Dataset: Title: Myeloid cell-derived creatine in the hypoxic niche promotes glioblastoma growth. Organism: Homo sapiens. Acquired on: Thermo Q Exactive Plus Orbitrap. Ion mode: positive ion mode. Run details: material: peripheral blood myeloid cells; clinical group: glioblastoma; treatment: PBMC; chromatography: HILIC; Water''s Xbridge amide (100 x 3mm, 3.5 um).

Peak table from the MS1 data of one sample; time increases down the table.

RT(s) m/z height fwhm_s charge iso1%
177 291.1926 5.7e5 7 - -
179 393.2438 7.2e5 11 - -
180 809.5633 1.5e6 19 - -
182 81.0447 6.2e6 15 - -
182 432.2381 1.1e6 7 - -
182 118.0862 7.3e5 35 - -
182 854.5736 4.8e5 6 - -
182 877.0883 4.8e5 6 - -
184 404.2066 8.0e7 8 1 25
184 445.2333 2.5e7 8 1 24
184 425.1360 1.8e7 8 1 23
184 387.1802 1.6e7 8 1 23
184 114.0662 1.8e6 24 - -
184 116.0706 9.6e5 30 - -
184 800.3877 6.6e5 8 - -
184 121.0647 6.1e5 8 - -
186 350.2548 1.8e6 8 - -
186 309.2285 9.9e5 8 - -
188 391.2703 5.1e5 6 - -
190 146.1652 5.8e5 11 - -
190 316.2118 5.4e5 9 1 16
194 420.2014 4.5e5 11 1 24
195 316.3207 1.3e6 8 1 17
197 81.0447 5.5e6 15 - -
197 105.0423 9.0e5 8 - -
199 288.2896 1.7e6 7 1 19
199 116.0706 8.1e5 11 - -
199 136.0618 7.2e5 42 - -
201 485.3583 5.6e5 11 1 33
203 79.9897 2.9e6 6 - -
205 105.0423 8.3e5 21 - -
207 83.0604 1.4e7 10 - -
207 79.9897 3.1e6 25 - -
209 794.6040 2.0e6 10 1 49
209 832.5854 7.6e5 10 1 51
209 830.5692 4.3e5 10 1 55
209 818.6042 4.3e5 10 1 50
209 836.6128 4.3e5 10 1 45
211 808.5833 3.4e6 8 1 46
211 806.5682 2.2e6 9 1 56
211 810.5984 1.7e6 9 1 48
211 768.5880 1.5e6 9 1 48
211 834.5994 8.2e5 10 1 55
211 792.5885 7.5e5 10 1 53
211 766.5726 5.1e5 8 1 46
213 782.5676 5.2e6 9 1 51
214 784.5829 6.0e6 7 1 46
214 786.5978 2.5e6 7 1 49
214 780.5519 6.5e5 7 1 45
214 724.5266 4.7e5 7 1 34
216 758.5674 4.7e6 7 1 44
216 760.5826 2.6e6 7 1 42
216 756.5520 9.7e5 7 1 48
218 81.0447 5.6e6 34 - -
218 316.3208 1.3e6 8 - -
218 239.0791 1.3e6 7 - -
218 734.5681 8.0e5 8 1 39
218 732.5525 6.4e5 8 1 45
220 360.3621 1.4e6 6 1 26
220 286.3103 6.0e5 6 - -
220 84.0638 5.7e5 6 - -
222 332.3309 7.1e6 8 - -
222 288.2895 6.3e6 6 - -
222 298.3466 1.2e6 8 - -
224 242.2841 1.6e7 6 - -
224 258.2792 2.5e6 6 - -
224 116.0705 8.1e5 10 - -
224 284.3310 7.9e5 6 - -
224 256.2998 5.7e5 8 - -
230 83.0604 1.4e7 10 - -
230 214.2528 1.1e7 13 1 15
230 79.9897 3.4e6 46 - -
230 64.0159 1.6e6 37 - -
230 120.9662 6.5e5 106 - -
232 114.0662 1.8e6 29 - -
232 116.0706 9.1e5 13 - -
232 118.0862 5.8e5 23 - -
234 83.0603 1.5e7 19 - -
236 228.2685 8.0e6 8 1 17
236 230.2478 4.2e6 8 1 14
236 703.5735 1.2e6 8 1 47
236 603.5206 6.5e5 10 1 38
236 428.3734 5.6e5 6 - -
236 701.5576 5.0e5 6 - -
236 123.0552 4.7e5 21 - -
237 200.2372 6.8e6 6 - -
237 541.2624 2.0e6 6 1 20
237 585.2880 1.7e6 6 1 24
237 629.3136 1.6e6 6 1 27
237 192.1594 1.5e6 8 1 8
237 564.3585 1.3e6 6 1 27
237 608.3851 1.1e6 6 1 34
237 673.3393 1.0e6 6 1 34
237 652.4109 9.4e5 6 1 27
237 717.3656 7.0e5 6 - -
237 696.4362 5.8e5 6 - -
239 520.3396 4.5e6 8 1 28
239 497.2359 1.7e6 8 1 29
239 409.1832 1.6e6 10 1 16
239 453.2095 1.6e6 8 1 20
